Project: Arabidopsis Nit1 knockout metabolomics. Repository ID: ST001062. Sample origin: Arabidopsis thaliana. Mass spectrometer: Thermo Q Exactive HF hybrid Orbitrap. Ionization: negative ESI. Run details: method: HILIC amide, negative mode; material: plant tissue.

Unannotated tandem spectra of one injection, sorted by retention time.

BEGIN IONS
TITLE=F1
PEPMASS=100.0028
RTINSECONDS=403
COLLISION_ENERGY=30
72.9918 100
END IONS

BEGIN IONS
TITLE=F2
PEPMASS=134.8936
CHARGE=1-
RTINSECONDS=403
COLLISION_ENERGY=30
134.8936 100
99.9243 1
END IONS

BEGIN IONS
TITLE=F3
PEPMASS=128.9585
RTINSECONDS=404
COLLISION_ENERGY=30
61.8719 100
50.7606 95
59.5951 88
END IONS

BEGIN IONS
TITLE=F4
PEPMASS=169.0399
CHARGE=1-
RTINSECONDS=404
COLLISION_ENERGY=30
169.0399 100
169.0044 1
169.0663 1
169.0732 1
END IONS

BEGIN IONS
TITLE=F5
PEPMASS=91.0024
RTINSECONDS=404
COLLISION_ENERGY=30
76.2832 100
56.7256 93
77.4196 86
71.1462 84
END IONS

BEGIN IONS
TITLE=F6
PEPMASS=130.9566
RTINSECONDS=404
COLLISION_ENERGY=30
124.1712 100
95.9605 98
63.8597 98
52.0917 91
70.3914 91
58.4596 88
END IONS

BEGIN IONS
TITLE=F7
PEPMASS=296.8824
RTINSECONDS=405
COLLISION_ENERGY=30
128.9585 100
217.7530 3
END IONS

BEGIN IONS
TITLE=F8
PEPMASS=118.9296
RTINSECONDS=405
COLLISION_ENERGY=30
66.6056 100
55.5742 92
76.8089 90
END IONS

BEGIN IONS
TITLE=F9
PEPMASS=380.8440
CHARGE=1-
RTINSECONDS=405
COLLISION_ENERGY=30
128.9585 100
215.4265 4
END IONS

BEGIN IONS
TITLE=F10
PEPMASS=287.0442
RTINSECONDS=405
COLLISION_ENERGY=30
203.0822 100
241.0387 28
116.0495 14
159.0917 7
214.0632 5
118.9297 4
74.0234 4
142.0654 3
72.0078 3
130.0650 2
END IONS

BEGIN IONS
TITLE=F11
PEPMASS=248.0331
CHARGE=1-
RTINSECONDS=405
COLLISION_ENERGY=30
164.0710 100
147.0443 22
72.0078 5
END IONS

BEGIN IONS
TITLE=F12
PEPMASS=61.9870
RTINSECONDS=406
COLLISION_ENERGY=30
61.9870 100
END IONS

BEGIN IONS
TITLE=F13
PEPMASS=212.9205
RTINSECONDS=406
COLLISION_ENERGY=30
128.9585 100
64.9690 9
185.0347 8
149.1158 3
END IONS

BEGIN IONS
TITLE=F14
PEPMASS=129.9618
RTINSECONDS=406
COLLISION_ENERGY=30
82.4621 100
83.1138 95
120.2909 94
104.7577 91
56.3974 86
END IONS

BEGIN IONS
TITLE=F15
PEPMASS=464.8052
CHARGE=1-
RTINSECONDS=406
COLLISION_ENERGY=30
128.9585 100
212.7615 10
212.9204 5
END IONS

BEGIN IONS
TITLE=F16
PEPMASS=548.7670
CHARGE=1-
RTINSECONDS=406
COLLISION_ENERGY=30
128.9585 100
296.8825 6
212.9197 5
END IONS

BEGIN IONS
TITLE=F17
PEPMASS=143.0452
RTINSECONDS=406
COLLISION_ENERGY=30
87.0551 100
71.0123 58
115.0499 56
END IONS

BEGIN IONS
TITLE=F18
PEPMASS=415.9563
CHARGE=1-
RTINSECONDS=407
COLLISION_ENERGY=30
164.0708 100
248.0331 16
310.1164 12
155.0816 9
147.0445 7
128.9588 4
END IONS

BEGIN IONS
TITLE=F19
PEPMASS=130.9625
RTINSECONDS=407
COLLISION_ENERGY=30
95.1021 100
74.8212 98
50.9951 83
END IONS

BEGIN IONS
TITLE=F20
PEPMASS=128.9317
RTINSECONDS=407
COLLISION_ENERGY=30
103.3658 100
52.1406 99
98.7225 86
END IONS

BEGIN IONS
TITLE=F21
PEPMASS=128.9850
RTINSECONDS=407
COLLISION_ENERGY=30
65.3832 100
92.7922 95
97.6003 88
95.1220 75
END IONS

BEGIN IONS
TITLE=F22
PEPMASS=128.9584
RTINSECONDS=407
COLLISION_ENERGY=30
52.0894 100
122.8804 92
50.8417 88
END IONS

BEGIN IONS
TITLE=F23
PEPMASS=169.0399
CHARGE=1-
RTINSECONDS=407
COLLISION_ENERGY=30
169.0400 100
END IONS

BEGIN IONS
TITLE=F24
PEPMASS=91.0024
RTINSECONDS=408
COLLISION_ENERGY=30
88.0975 100
80.5979 98
79.2342 81
END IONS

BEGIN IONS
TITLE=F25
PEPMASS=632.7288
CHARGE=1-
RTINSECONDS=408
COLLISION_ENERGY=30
128.9585 100
296.8835 10
212.9201 5
END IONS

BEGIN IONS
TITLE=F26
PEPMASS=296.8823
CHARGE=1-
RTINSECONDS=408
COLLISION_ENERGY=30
128.9585 100
END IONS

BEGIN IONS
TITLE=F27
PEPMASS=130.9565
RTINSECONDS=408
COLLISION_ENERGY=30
79.4940 100
86.8123 99
95.7125 97
51.0646 86
94.4402 84
END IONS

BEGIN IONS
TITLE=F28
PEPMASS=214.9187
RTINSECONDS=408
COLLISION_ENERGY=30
128.9582 100
130.9560 79
55.4433 7
121.5109 7
END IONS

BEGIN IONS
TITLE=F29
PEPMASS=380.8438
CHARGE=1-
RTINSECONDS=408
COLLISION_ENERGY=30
128.9585 100
END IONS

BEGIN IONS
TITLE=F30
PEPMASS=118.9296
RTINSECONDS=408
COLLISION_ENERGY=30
59.7719 100
69.9752 92
61.9702 88
69.7508 86
END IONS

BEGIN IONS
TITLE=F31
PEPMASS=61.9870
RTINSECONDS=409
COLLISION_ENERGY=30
61.9870 100
END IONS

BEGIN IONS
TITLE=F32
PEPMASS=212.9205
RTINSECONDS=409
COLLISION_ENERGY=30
128.9585 100
END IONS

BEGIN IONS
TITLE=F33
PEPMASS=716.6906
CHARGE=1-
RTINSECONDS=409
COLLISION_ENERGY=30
128.9585 100
296.8824 21
212.9209 7
380.8448 4
END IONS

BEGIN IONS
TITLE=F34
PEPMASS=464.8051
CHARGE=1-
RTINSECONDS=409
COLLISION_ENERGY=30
128.9585 100
212.9206 4
END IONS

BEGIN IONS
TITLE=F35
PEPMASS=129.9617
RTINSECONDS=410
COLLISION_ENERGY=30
64.7288 100
65.6108 74
66.2978 74
54.6262 67
END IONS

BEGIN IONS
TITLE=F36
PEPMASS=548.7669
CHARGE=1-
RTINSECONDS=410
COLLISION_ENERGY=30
128.9585 100
296.8823 7
212.9207 6
END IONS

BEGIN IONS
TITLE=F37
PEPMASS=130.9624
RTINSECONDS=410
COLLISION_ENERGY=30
78.9012 100
72.3969 98
103.2719 98
60.4491 92
107.2606 85
82.7288 80
68.3827 78
123.8366 74
55.3194 73
END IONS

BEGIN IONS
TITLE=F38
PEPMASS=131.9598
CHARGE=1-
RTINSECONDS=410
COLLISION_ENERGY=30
55.1467 100
113.9815 97
51.7943 93
77.2537 92
62.2103 87
58.4946 86
68.9570 85
122.4501 84
END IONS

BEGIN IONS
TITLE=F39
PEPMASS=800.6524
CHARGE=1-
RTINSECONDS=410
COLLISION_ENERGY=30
128.9584 100
296.8821 22
212.9205 8
380.8423 7
END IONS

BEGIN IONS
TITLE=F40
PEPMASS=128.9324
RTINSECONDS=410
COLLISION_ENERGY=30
72.1492 100
86.5102 85
68.3529 81
END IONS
